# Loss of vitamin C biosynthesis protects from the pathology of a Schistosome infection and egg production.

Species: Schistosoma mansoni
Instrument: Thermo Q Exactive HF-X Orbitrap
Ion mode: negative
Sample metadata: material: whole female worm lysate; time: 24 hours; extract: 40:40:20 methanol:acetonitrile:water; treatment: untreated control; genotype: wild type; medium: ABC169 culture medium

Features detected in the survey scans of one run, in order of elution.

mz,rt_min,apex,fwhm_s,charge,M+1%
371.137,6.89,6.0e5,8,1,13
216.099,6.89,5.7e5,7,-,-
134.865,6.89,5.5e5,23,-,-
102.056,6.89,5.3e5,62,-,-
376.118,6.89,4.8e5,9,-,-
114.033,6.89,3.7e5,26,-,-
244.167,6.89,2.9e5,16,-,-
330.919,6.89,2.6e5,14,-,-
114.058,6.89,2.4e5,15,-,-
198.954,6.89,1.6e5,36,-,-
370.140,6.89,1.5e5,8,-,-
284.049,6.89,1.5e5,9,-,-
170.838,6.89,1.2e5,16,-,-
332.916,6.89,1.1e5,21,-,-
165.058,6.89,1.0e5,14,-,-
285.045,6.91,6.8e5,11,-,-
161.057,6.91,1.9e5,11,-,-
203.023,6.91,1.8e5,16,-,-
300.749,6.91,1.7e5,11,-,-
216.989,6.91,1.4e5,10,-,-
309.171,6.91,1.3e5,26,-,-
125.036,6.91,1.1e5,13,-,-
119.011,6.93,1.6e5,25,-,-
268.801,6.93,1.5e5,25,-,-
270.798,6.93,1.3e5,6,-,-
227.165,6.93,1.1e5,31,-,-
159.102,6.93,1.1e5,30,-,-
141.049,6.93,1.0e5,14,-,-
369.121,6.95,2.5e6,9,1,15
101.061,6.95,1.2e6,5,-,-
205.083,6.95,1.1e6,7,-,-
167.837,6.95,9.2e5,13,-,-
173.093,6.95,3.0e5,13,-,-
228.099,6.95,2.6e5,7,-,-
286.772,6.95,1.6e5,22,-,-
246.047,6.95,1.5e5,16,-,-
113.024,6.96,2.1e6,5,-,-
175.072,6.96,1.1e6,9,-,-
215.026,6.96,6.2e5,9,-,-
368.124,6.96,5.8e5,8,-,-
135.030,6.96,3.2e5,13,-,-
279.099,6.96,3.2e5,9,-,-
131.046,6.96,2.8e5,7,-,-
284.775,6.96,2.6e5,18,-,-
282.778,6.96,1.1e5,20,-,-
152.996,6.98,3.6e5,8,-,-
119.059,6.98,1.9e5,27,-,-
215.014,6.98,1.4e5,9,-,-
172.832,7.00,1.2e6,9,-,-
114.078,7.00,2.8e5,28,-,-
132.946,7.00,2.0e5,43,-,-
122.024,7.00,1.9e5,9,-,-
152.884,7.00,1.5e5,16,-,-
156.994,7.00,1.3e5,22,-,-
397.116,7.02,2.6e5,13,-,-
160.842,7.02,2.5e5,7,-,-
156.030,7.02,1.5e5,23,-,-
275.054,7.04,4.8e5,24,-,-
217.088,7.04,3.9e5,16,-,-
195.811,7.04,3.0e5,9,-,-
197.808,7.04,2.9e5,8,-,-
162.839,7.04,2.2e5,11,-,-
241.094,7.04,2.0e5,6,-,-
118.992,7.04,1.3e5,20,-,-
158.082,7.04,1.1e5,36,-,-
164.039,7.06,1.1e6,8,-,-
127.076,7.06,2.1e5,12,-,-
94.982,7.06,1.0e5,6,-,-
283.030,7.08,9.5e5,27,-,-
319.006,7.08,8.7e5,27,-,-
222.135,7.08,4.6e5,26,-,-
293.069,7.08,4.0e5,9,-,-
227.104,7.08,3.4e5,14,-,-
318.010,7.08,2.8e5,32,-,-
118.969,7.08,2.4e5,19,-,-
282.034,7.08,2.3e5,25,-,-
255.310,7.08,1.9e5,23,-,-
78.959,7.08,1.5e5,13,-,-
171.834,7.08,1.4e5,16,-,-
344.102,7.08,1.3e5,7,-,-
239.082,7.08,1.2e5,10,-,-
154.966,7.08,1.1e5,8,-,-
101.024,7.10,2.4e6,11,1,5
105.019,7.10,1.7e6,8,-,-
255.237,7.10,4.5e5,15,-,-
321.004,7.10,3.6e5,22,-,-
277.051,7.10,1.6e5,18,-,-
219.034,7.12,5.9e5,33,-,-
179.100,7.12,1.8e5,14,-,-
283.352,7.12,1.3e5,18,-,-
94.925,7.13,1.3e6,42,-,-
547.168,7.13,4.4e5,27,-,-
112.016,7.13,3.0e5,10,-,-
211.084,7.13,1.9e5,14,-,-
76.970,7.13,1.6e5,16,-,-
427.126,7.13,1.5e5,17,-,-
146.867,7.13,1.3e5,19,-,-
87.010,7.13,1.3e5,11,-,-
214.973,7.15,1.4e6,16,-,-
171.066,7.15,7.3e5,10,-,-
